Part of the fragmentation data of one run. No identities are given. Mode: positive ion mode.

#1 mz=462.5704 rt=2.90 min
110.071	41
127.088	22
171.079	27
282.118	27
312.167	23
372.706	20
382.179	24
410.179	25
442.239	100
443.242	24

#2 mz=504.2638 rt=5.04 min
93.064	13
105.034	12
225.094	11
287.915	11
404.231	12
413.269	11
442.801	11
475.278	14
495.762	12
504.263	100

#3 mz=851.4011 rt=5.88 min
164.914	7
184.074	8
203.044	7
294.830	8
303.225	10
423.181	13
437.195	100
437.268	13
438.194	24
439.207	8

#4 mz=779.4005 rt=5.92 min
255.088	17
303.158	18
303.231	100
304.238	37
341.167	17
354.161	18
361.388	18
363.246	16
437.194	33
548.064	16

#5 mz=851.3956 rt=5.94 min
135.081	7
158.919	5
159.105	5
415.207	6
423.172	10
437.193	100
438.196	30
439.156	5
439.202	10
807.984	5

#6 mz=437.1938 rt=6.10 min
129.101	11
136.088	8
146.976	9
200.165	11
259.091	9
303.118	25
304.118	17
332.198	9
397.234	9
437.191	100

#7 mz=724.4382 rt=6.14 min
184.072	9
284.867	7
309.199	9
431.058	7
437.194	100
437.262	9
438.197	23
439.196	11
504.207	7
579.251	7

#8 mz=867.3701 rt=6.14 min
138.053	6
302.144	7
364.216	6
405.162	6
437.191	12
449.312	5
453.166	100
454.172	33
455.173	19
550.468	6

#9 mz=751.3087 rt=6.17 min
115.085	6
142.073	5
149.134	5
335.223	8
337.110	5
337.204	11
437.194	100
438.198	26
439.194	8
530.158	6

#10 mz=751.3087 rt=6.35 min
163.109	12
166.085	16
219.212	12
317.213	15
337.108	50
338.047	13
338.107	19
437.195	100
438.194	24
453.171	15

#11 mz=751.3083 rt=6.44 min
149.068	4
184.069	4
337.020	3
337.103	100
337.414	4
338.108	17
339.107	4
437.194	71
438.196	28
439.201	4

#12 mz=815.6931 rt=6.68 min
86.095	19
104.111	12
184.073	100
198.873	14
207.991	17
340.290	11
395.278	17
440.136	13
518.326	28
520.154	11

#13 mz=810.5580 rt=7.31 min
125.001	25
133.085	32
165.090	16
184.074	100
193.119	23
208.000	24
270.169	16
482.321	16
552.501	25
794.555	16

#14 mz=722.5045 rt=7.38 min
133.087	25
167.104	15
175.096	16
184.076	100
204.085	19
291.237	35
395.233	19
577.522	16
578.529	15
579.559	17

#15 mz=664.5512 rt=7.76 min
184.074	31
319.228	10
321.240	57
322.247	15
362.266	8
363.249	10
363.289	9
366.297	100
367.302	30
484.401	9

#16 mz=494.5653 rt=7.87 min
90.997	11
116.074	12
136.116	12
149.018	11
149.059	11
166.098	10
184.074	11
219.204	11
270.318	15
494.566	100

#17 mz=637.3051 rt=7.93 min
151.021	14
295.106	15
321.239	18
322.245	14
333.243	15
337.025	31
393.085	32
581.241	100
582.249	40
637.311	23

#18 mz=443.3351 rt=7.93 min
101.062	13
109.104	13
118.086	13
173.100	14
193.088	13
225.052	13
283.707	14
400.248	13
427.262	14
443.334	100

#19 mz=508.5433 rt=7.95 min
89.058	14
98.987	14
103.038	15
140.068	13
190.942	13
200.041	14
256.267	13
268.303	15
284.297	13
508.542	100

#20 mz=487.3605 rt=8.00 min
86.096	8
104.106	10
164.080	9
175.117	8
185.136	8
211.084	8
233.227	8
369.164	8
467.316	9
487.361	100

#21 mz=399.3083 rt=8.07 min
95.083	17
106.067	17
108.087	17
116.076	20
141.072	17
184.071	52
296.300	19
299.262	17
327.072	17
399.305	100

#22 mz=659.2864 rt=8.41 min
109.100	32
258.273	17
345.219	18
361.276	26
363.294	17
375.291	18
389.288	27
520.509	20
639.304	22
659.286	100

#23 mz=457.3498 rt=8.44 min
77.008	12
135.119	11
174.152	15
189.036	12
191.187	12
199.143	11
326.307	14
330.210	13
376.242	13
457.349	100

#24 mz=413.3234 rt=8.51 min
80.948	13
94.073	23
111.121	18
114.090	15
131.052	16
184.068	19
213.043	14
217.109	17
354.273	14
413.323	100

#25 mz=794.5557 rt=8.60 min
184.074	100
495.403	21
496.404	25
535.438	31
599.500	18
605.546	35
606.547	47
607.558	19
617.510	26
635.528	26

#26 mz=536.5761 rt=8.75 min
114.095	12
184.075	12
229.932	12
252.263	16
264.268	72
279.152	16
282.286	17
284.295	32
439.314	12
536.576	100

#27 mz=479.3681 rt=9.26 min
226.252	54
230.248	77
254.283	100
258.281	55
268.298	43
282.314	37
321.262	39
389.336	47
419.350	67
464.522	67

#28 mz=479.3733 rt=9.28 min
136.093	31
195.143	26
209.110	30
230.264	30
254.285	90
286.305	38
324.366	37
395.245	28
464.520	100
479.369	46

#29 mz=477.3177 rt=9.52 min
95.083	64
107.091	62
117.057	64
166.103	100
256.259	91
257.165	93
268.303	68
417.298	66
475.331	97
477.320	65

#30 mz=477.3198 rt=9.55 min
101.069	100
121.065	57
134.062	58
177.167	60
243.172	58
254.282	76
271.137	57
327.031	60
327.308	57
385.356	57

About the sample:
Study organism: Pseudomonas aeruginosa group
MS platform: maXis
Material: sputum culture in artificial CF medium
Setting: pH 5.5
Project: WinCF pH Experiments
Accession: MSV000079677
